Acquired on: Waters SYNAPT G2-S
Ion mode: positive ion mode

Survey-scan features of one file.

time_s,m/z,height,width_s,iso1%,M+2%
358,1098.188,3.2e4,5,-,-
358,1039.008,3.2e4,5,-,-
358,1178.571,3.1e4,5,-,-
358,1039.065,2.9e4,5,-,-
358,1110.024,2.5e4,6,-,-
358,1175.517,2.4e4,9,-,-
358,1171.266,2.2e4,8,-,-
358,1097.253,2.2e4,7,-,-
358,1041.067,2.0e4,6,-,-
359,1170.452,1.9e5,9,-,-
359,1170.203,1.3e5,16,91,-
359,1039.350,1.2e5,12,-,-
359,1039.623,9.1e4,12,152,-
359,984.698,7.5e4,9,-,-
359,1166.707,6.6e4,5,-,-
359,1100.254,5.9e4,11,247,-
359,1170.768,5.9e4,9,-,-
359,1169.704,5.8e4,9,-,-
359,1100.195,4.9e4,10,-,-
359,1166.891,4.3e4,7,-,-
359,1107.192,2.8e4,5,78,-
359,1111.251,2.8e4,9,-,-
359,1038.493,2.6e4,5,-,-
359,1037.292,2.6e4,8,-,-
359,1168.891,2.6e4,11,-,-
359,1099.709,2.6e4,8,-,-
359,1046.015,2.4e4,7,-,-
359,1177.207,2.4e4,6,-,-
359,1177.015,2.2e4,6,-,-
359,1171.081,2.2e4,5,-,-
359,1176.579,2.2e4,10,-,-
359,1111.717,2.2e4,6,-,-
359,1038.412,2.1e4,5,-,-
359,1168.825,2.1e4,11,-,-
359,1176.953,2.0e4,8,123,-
359,1111.781,1.8e4,10,-,-
359,1038.787,1.8e4,12,286,-
359,1111.664,1.8e4,6,-,-
359,1045.631,1.8e4,6,-,-
359,1047.797,1.8e4,6,-,-
359,1108.074,1.7e4,6,-,-
359,1110.206,1.6e4,9,-,-
359,1172.451,1.6e4,5,-,-
361,1112.609,3.6e4,6,-,-
361,1178.951,2.2e4,16,118,-
361,1177.386,2.2e4,6,-,-
361,1100.053,2.2e4,10,-,-
361,1112.137,2.0e4,10,-,-
361,1099.259,1.9e4,7,-,-
361,1110.899,8.9e3,11,-,-
362,1112.374,9.5e4,8,-,-
362,1112.174,8.3e4,6,-,-
362,1050.745,3.8e4,4,-,-
362,1050.468,3.2e4,4,-,-
362,1112.018,2.7e4,6,-,-
363,1181.772,6.6e4,7,-,-
363,1181.636,4.9e4,8,119,-
363,1181.575,3.9e4,8,153,-
365,1181.706,5.6e4,8,-,-
365,1176.513,1.9e4,6,-,-
365,1111.963,1.7e4,10,-,-
366,1112.431,5.9e4,6,-,-
366,1050.683,4.4e4,3,-,-
366,1111.999,4.3e4,7,-,-
366,1050.799,2.6e4,9,-,-
366,1050.519,2.3e4,8,-,-
366,1176.701,1.4e4,10,-,-
367,1050.238,2.3e4,15,-,-
367,1112.664,1.6e4,11,-,-
367,1168.536,9.8e3,10,-,-
368,1040.576,3.7e4,8,-,-
368,995.327,1.5e4,7,-,-
370,1170.138,3.4e4,5,-,-
370,1181.838,1.9e4,5,-,-
370,1169.323,1.4e4,4,-,-
370,1166.263,1.1e4,5,-,-
371,985.852,1.5e4,8,-,-
371,982.429,1.4e4,9,-,-
371,985.539,8.8e3,5,-,-
373,1101.315,1.8e4,5,-,-
373,985.755,1.2e4,9,-,-
374,985.706,2.3e4,5,-,-
374,1166.134,1.2e4,5,-,-
374,1166.370,1.1e4,5,-,-
375,936.465,1.2e4,6,-,-
376,218.154,3.1e4,3,-,-
377,1169.374,3.2e4,5,41,-
377,1166.571,2.1e4,6,-,-
377,1101.781,1.6e4,4,-,-
377,1169.193,1.5e4,6,-,-
377,1170.320,1.5e4,4,-,-
377,1112.550,1.2e4,11,-,-
377,1111.724,9.8e3,4,-,-
377,1100.544,9.4e3,4,-,-
377,1100.664,9.2e3,4,-,-
377,1101.188,9.1e3,6,-,-
377,1097.829,8.9e3,4,-,-
378,985.585,3.6e4,4,-,-
378,984.850,1.4e4,5,-,-
378,984.952,1.1e4,10,-,-
381,1185.648,2.2e4,9,-,-
381,1112.432,2.2e4,6,-,-
381,1039.461,2.1e4,8,-,-
381,1097.952,2.1e4,5,-,-
381,1170.261,1.9e4,6,-,-
381,1101.315,1.9e4,4,-,-
381,1040.232,1.8e4,5,-,-
381,1040.398,1.7e4,7,-,-
381,1169.270,1.6e4,5,22,-
381,1101.252,1.4e4,12,-,-
381,1170.324,1.1e4,6,-,-
381,995.440,1.1e4,9,-,-
381,1036.669,1.1e4,4,-,-
381,1101.123,9.4e3,5,-,-
382,985.492,2.3e4,5,-,-
382,1170.641,1.8e4,7,-,-
382,1181.952,1.5e4,5,-,-
382,1170.460,1.5e4,7,-,-
382,1166.493,1.5e4,5,-,-
382,1039.508,1.2e4,4,-,-
382,982.164,1.1e4,4,-,-
382,1169.125,1.0e4,8,-,-
382,1039.397,9.9e3,8,-,-
382,1182.033,9.8e3,10,-,-
383,1182.142,1.8e4,7,-,-
383,1169.022,1.3e4,6,100,-
384,1101.558,1.9e4,4,-,-
384,1170.201,1.6e4,6,76,-
384,1040.297,1.3e4,9,-,-
384,1170.562,9.8e3,5,-,-
384,1100.783,9.6e3,8,-,-
384,1101.182,8.8e3,3,-,-
385,1036.844,1.6e4,6,-,-
386,1101.251,2.1e4,8,-,-
386,1097.708,1.9e4,7,-,-
386,1100.500,1.8e4,6,-,-
386,1100.843,1.2e4,8,-,-
386,1097.892,9.7e3,11,-,-
387,1101.304,1.9e4,6,-,-
387,1097.551,1.0e4,5,-,-
387,1101.417,8.9e3,8,-,-
387,1101.482,8.9e3,5,-,-
389,1112.370,1.9e4,7,-,-
391,1039.388,2.7e4,6,-,-
391,1039.512,1.6e4,4,-,-
391,1036.736,9.0e3,13,-,-
393,1101.185,1.5e4,5,-,-
393,1097.823,1.2e4,5,-,-
393,1101.549,1.1e4,4,-,-
393,1100.533,8.9e3,4,-,-
403,1181.704,1.8e4,5,-,-
410,943.526,4.4e4,4,-,-
427,346.169,1.7e4,8,19,5
436,230.248,1.8e4,4,14,-
454,337.105,2.7e4,5,-,-
464,304.300,2.9e4,3,21,-
465,258.280,1.6e4,4,16,-
471,520.340,1.7e4,3,-,-
477,520.340,2.9e5,4,25,-
478,332.332,3.4e4,4,-,-
482,332.332,9.6e4,3,21,3
487,365.136,1.3e4,6,21,-
489,332.332,4.5e5,3,21,2
489,240.269,9.8e3,3,-,-
490,402.358,2.5e4,3,22,-
490,421.232,2.0e4,3,17,-
490,399.250,1.6e4,3,-,-
491,489.209,1.2e4,3,25,-
492,496.339,1.5e5,3,21,-
492,351.099,1.3e4,4,-,-
492,644.458,1.0e4,9,36,6
493,517.334,1.2e4,4,27,-
493,600.431,1.0e4,10,33,7
494,284.331,5.4e4,4,16,1
499,522.355,3.8e4,5,26,5
502,482.360,1.6e4,6,27,-
505,360.362,2.5e4,4,24,3
512,360.362,8.8e4,4,24,3
514,430.389,1.6e4,4,30,-
525,556.442,1.2e4,4,27,-
526,512.415,1.4e4,3,23,-
526,524.371,1.2e4,6,-,-
526,468.389,1.2e4,3,27,-
527,363.310,1.5e4,4,21,-
527,407.337,9.6e3,4,-,-
531,269.099,1.5e4,5,15,-
543,377.326,9.3e3,3,21,-
547,792.589,3.6e4,6,48,12
547,814.572,9.8e3,5,44,16
577,667.478,1.0e4,3,69,-
578,623.452,1.8e4,3,-,-
578,645.465,1.2e4,3,69,-
579,601.439,2.2e4,4,63,-
580,579.426,2.3e4,5,56,-
581,557.413,2.3e4,4,22,-
581,535.399,1.0e4,4,68,-
582,513.386,1.8e4,4,-,-
583,491.373,1.1e4,7,-,-
585,920.687,1.1e4,4,-,-
586,876.661,1.5e4,4,51,-
587,832.635,1.6e4,5,-,-
588,788.609,1.5e4,4,-,-
589,744.582,1.3e4,4,-,-
590,700.557,1.1e4,4,-,-
596,429.240,2.8e4,5,25,10
596,413.266,2.5e4,5,24,-
597,393.297,1.3e4,5,24,-
616,681.493,9.1e3,3,71,-
618,659.480,1.2e4,4,71,-
619,637.467,1.5e4,4,64,-
619,457.271,9.0e3,18,26,-
620,615.454,1.8e4,4,70,-
620,441.297,9.7e3,17,27,7
621,593.441,1.8e4,4,68,-
622,571.428,1.8e4,4,61,-
623,550.628,6.5e4,10,37,7
623,549.414,1.8e4,4,56,-
624,527.401,1.3e4,3,67,-
626,505.389,9.4e3,4,52,-
627,948.719,9.9e3,4,51,12
628,904.692,1.2e4,5,51,16
629,860.666,1.0e4,5,48,17
631,816.640,1.3e4,4,48,9
633,772.614,9.8e3,4,44,15
634,728.587,9.5e3,4,-,-
637,826.624,8.8e3,9,47,16
638,509.323,5.0e4,4,27,10
638,493.349,2.5e4,4,25,5
638,327.253,1.5e4,4,17,-
638,488.394,1.1e4,4,31,-
641,782.598,1.0e4,8,47,15
663,663.453,2.9e4,7,43,8
663,701.409,1.7e4,7,45,14
664,685.435,1.6e4,7,47,9
692,537.355,9.6e4,4,27,10
692,521.381,4.5e4,4,28,5
692,516.425,3.1e4,4,31,6
692,355.284,1.8e4,4,23,-
692,1019.774,8.9e3,4,60,24
751,522.597,1.2e4,7,38,7
769,565.386,5.1e4,6,29,12
769,549.412,2.2e4,6,32,6
769,544.457,1.7e4,6,30,7
786,214.918,3.3e4,3,-,-
786,139.988,9.6e3,3,-,-
789,1100.599,9.9e3,6,100,-
790,1036.789,4.2e4,6,-,-
790,1040.293,3.7e4,6,-,-
790,1039.726,2.8e4,7,-,-
790,1039.185,2.1e4,4,130,-
790,1050.576,2.0e4,5,-,-
790,982.538,1.8e4,7,-,-
790,1040.120,1.7e4,6,-,-
790,984.695,1.4e4,5,53,-
790,984.903,1.1e4,6,-,-
790,1101.720,1.0e4,6,-,-
790,985.642,1.0e4,6,-,-
790,1169.260,9.3e3,7,-,-
790,1097.660,9.0e3,7,-,-
790,1050.518,8.9e3,6,-,-
792,1039.399,3.4e4,6,18,-
792,1039.284,3.2e4,7,95,-
792,982.322,2.9e4,7,-,-
792,1170.141,2.6e4,5,-,-
792,985.587,2.6e4,5,-,-
792,1166.258,2.5e4,7,-,-
792,1166.325,2.5e4,7,-,-
792,1039.463,2.3e4,6,-,-
792,1036.849,2.1e4,6,-,-
792,1100.536,2.1e4,7,-,-
792,1036.677,2.1e4,6,-,-
792,1101.247,1.8e4,5,-,-
792,985.803,1.8e4,6,-,-
792,985.073,1.7e4,6,-,-
792,1097.777,1.4e4,7,-,-
792,985.904,1.3e4,5,-,-
792,1040.009,1.2e4,8,-,-
792,1036.624,1.2e4,6,-,-
792,984.955,1.1e4,6,-,-
792,1101.187,1.1e4,7,-,-
792,1097.482,8.9e3,7,-,-
792,1036.560,8.9e3,7,-,-
792,995.391,8.8e3,8,-,-
793,1101.547,3.0e4,5,-,-
793,1170.261,2.3e4,6,-,-
793,1100.309,2.2e4,7,-,-
793,1166.202,2.1e4,6,-,-
793,1169.325,2.0e4,6,60,-
793,1170.085,2.0e4,7,-,-
793,1169.449,1.9e4,6,99,-
793,1097.609,1.9e4,6,-,-
793,1166.136,1.5e4,7,121,-
793,1101.421,1.4e4,7,-,-
793,1170.513,1.4e4,8,-,-
793,1169.068,1.2e4,5,-,-
793,1101.068,1.1e4,7,-,-
793,1165.952,1.1e4,7,133,-
793,1101.948,1.1e4,6,-,-
793,1101.009,9.1e3,6,-,-
794,1170.557,1.2e4,7,-,-
